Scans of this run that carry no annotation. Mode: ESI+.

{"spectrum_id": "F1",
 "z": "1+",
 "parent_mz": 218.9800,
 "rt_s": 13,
 "mass_to_charge": [84.081, 84.960, 116.988, 134.999, 153.009, 162.994, 172.978, 182.961, 190.988, 191.989, 200.973, 201.974, 218.983],
 "relInt": [27, 39, 7, 32, 11, 38, 30, 9, 213, 28, 175, 27, 999]}

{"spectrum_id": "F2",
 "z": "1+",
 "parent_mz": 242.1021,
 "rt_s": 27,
 "mass_to_charge": [70.065, 84.081, 86.096, 96.044, 101.060, 112.039, 124.039, 128.071, 129.102, 196.096, 196.133, 198.112, 224.091, 242.100],
 "relInt": [212, 747, 327, 184, 195, 239, 452, 201, 269, 206, 247, 258, 750, 999]}

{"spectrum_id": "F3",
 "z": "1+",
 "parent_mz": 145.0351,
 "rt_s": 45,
 "mass_to_charge": [84.960, 97.007, 122.019, 128.049],
 "relInt": [256, 60, 999, 30]}

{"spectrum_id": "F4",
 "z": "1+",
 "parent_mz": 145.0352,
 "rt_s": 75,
 "mass_to_charge": [84.960, 97.008, 121.966, 122.019],
 "relInt": [214, 80, 67, 999]}

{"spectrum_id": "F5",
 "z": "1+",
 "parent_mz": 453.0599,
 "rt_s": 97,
 "mass_to_charge": [82.972, 123.004, 238.039, 264.017, 282.028, 365.014, 453.061],
 "relInt": [47, 48, 111, 999, 989, 56, 281]}

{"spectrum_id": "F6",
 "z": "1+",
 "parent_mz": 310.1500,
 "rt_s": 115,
 "mass_to_charge": [92.931, 98.123, 100.021, 146.027, 260.301, 310.146],
 "relInt": [44, 37, 74, 569, 44, 999]}

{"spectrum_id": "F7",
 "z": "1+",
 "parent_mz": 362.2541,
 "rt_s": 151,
 "mass_to_charge": [72.081, 82.907, 86.096, 116.070, 344.244, 362.253],
 "relInt": [79, 61, 100, 119, 125, 999]}

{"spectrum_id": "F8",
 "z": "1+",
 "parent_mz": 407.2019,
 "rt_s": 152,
 "mass_to_charge": [70.065, 76.941, 84.081, 86.096, 243.080, 310.143, 403.707, 407.199],
 "relInt": [112, 54, 136, 89, 90, 72, 66, 999]}

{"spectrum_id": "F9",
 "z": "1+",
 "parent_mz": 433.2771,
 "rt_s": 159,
 "mass_to_charge": [70.066, 89.060, 117.083, 161.945, 316.240, 338.114, 385.934, 415.046, 425.760, 433.276],
 "relInt": [29, 49, 32, 28, 30, 37, 37, 33, 32, 999]}

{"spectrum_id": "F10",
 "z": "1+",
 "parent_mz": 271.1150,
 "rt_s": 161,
 "mass_to_charge": [84.081, 110.071, 127.041, 148.903, 209.114, 247.027, 271.116],
 "relInt": [105, 138, 73, 65, 85, 84, 999]}

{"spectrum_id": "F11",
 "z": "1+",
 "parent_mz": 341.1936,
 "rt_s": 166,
 "mass_to_charge": [70.065, 84.081, 86.097, 119.991, 144.116, 163.139, 183.150, 212.836, 341.193],
 "relInt": [101, 106, 82, 44, 46, 42, 51, 50, 999]}

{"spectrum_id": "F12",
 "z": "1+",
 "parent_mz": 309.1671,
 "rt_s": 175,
 "mass_to_charge": [81.070, 84.081, 86.096, 91.932, 93.069, 123.081, 136.062, 146.063, 162.059, 291.196, 292.038, 309.166],
 "relInt": [24, 50, 27, 21, 22, 29, 47, 50, 35, 32, 28, 999]}

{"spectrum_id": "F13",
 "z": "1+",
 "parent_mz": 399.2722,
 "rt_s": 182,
 "mass_to_charge": [70.066, 79.875, 84.081, 86.097, 103.892, 109.857, 151.168, 358.799, 381.190, 399.273],
 "relInt": [48, 27, 41, 50, 31, 31, 34, 34, 47, 999]}

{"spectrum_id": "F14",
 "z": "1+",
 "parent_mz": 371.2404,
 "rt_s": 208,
 "mass_to_charge": [121.065, 371.241],
 "relInt": [10, 999]}

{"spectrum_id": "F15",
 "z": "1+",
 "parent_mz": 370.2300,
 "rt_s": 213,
 "mass_to_charge": [88.884, 173.942, 208.795, 351.214, 361.918, 370.228],
 "relInt": [23, 25, 28, 30, 28, 999]}

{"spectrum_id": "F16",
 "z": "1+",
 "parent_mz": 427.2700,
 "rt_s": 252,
 "mass_to_charge": [81.070, 91.913, 95.086, 159.117, 173.133, 239.220, 373.262, 427.267],
 "relInt": [40, 31, 41, 26, 42, 22, 33, 999]}

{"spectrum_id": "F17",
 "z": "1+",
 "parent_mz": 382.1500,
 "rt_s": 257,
 "mass_to_charge": [69.070, 81.070, 95.086, 97.101, 125.096, 131.086, 182.049, 189.111, 194.049, 250.112, 303.135, 343.235, 363.179, 382.153],
 "relInt": [42, 47, 45, 43, 59, 41, 810, 47, 228, 999, 42, 45, 63, 453]}

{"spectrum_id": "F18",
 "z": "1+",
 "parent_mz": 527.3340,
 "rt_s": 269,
 "mass_to_charge": [75.900, 141.091, 224.974, 411.221, 429.231, 461.334, 527.339],
 "relInt": [54, 58, 64, 138, 210, 69, 999]}

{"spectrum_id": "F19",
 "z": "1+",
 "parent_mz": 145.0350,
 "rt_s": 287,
 "mass_to_charge": [62.929, 84.960, 97.007, 104.009, 105.070, 117.070, 121.966, 122.019],
 "relInt": [70, 108, 81, 33, 31, 31, 307, 999]}

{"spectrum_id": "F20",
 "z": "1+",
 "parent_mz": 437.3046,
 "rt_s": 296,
 "mass_to_charge": [95.085, 107.085, 119.085, 145.101, 159.117, 161.133, 173.132, 175.148, 185.132, 187.148, 189.163, 199.148, 201.163, 437.301],
 "relInt": [350, 302, 323, 434, 847, 282, 302, 446, 352, 666, 242, 248, 318, 999]}

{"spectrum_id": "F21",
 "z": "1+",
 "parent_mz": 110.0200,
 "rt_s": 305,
 "mass_to_charge": [67.055, 72.937, 77.999, 81.070, 87.004, 90.947, 96.009],
 "relInt": [108, 72, 168, 33, 999, 44, 72]}

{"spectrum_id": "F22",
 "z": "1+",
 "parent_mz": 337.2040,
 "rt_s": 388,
 "mass_to_charge": [56.965, 167.882, 319.194, 337.204],
 "relInt": [20, 24, 248, 999]}

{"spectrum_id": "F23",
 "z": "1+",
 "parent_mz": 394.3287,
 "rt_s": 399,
 "mass_to_charge": [254.184, 258.192, 335.166, 336.167, 353.176, 368.377, 381.922, 394.328],
 "relInt": [40, 44, 539, 62, 294, 45, 47, 999]}

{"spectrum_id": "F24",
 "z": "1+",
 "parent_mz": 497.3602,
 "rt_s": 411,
 "mass_to_charge": [59.962, 77.975, 98.984, 205.038, 455.313, 456.317, 497.359],
 "relInt": [38, 38, 48, 48, 999, 777, 296]}

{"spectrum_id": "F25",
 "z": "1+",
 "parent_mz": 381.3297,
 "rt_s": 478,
 "mass_to_charge": [129.048, 145.043, 363.318, 381.328],
 "relInt": [177, 179, 66, 999]}

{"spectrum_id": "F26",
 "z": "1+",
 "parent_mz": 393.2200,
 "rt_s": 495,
 "mass_to_charge": [50.980, 51.009, 172.006, 307.134, 309.151, 311.164, 327.162, 329.177, 347.188],
 "relInt": [53, 50, 64, 144, 151, 107, 141, 999, 338]}

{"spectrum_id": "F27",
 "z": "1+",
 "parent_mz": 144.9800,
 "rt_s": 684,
 "mass_to_charge": [62.929, 103.956, 120.965, 121.966],
 "relInt": [271, 114, 34, 999]}

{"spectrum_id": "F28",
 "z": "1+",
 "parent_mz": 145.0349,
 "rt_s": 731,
 "mass_to_charge": [62.929, 84.960, 97.008, 103.955, 121.966, 122.019],
 "relInt": [83, 109, 85, 39, 427, 999]}

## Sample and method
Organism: Mus musculus
Mass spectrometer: Q Exactive
Study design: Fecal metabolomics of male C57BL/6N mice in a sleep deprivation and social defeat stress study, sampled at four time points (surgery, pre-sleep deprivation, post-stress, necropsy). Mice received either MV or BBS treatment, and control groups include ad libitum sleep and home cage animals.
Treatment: MV
Method: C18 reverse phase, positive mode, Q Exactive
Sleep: sleep deprivation
Extract: methanol-water (1:1)
Strain: C57BL/6N
Latitude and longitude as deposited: 42.06 N, 87.67 W
Material: stool
Time: pre sleep deprivation
Dataset: ONR Primary - Stool
Keywords: sleep, GNPS, ONR, Stool, Metabolomics
Repository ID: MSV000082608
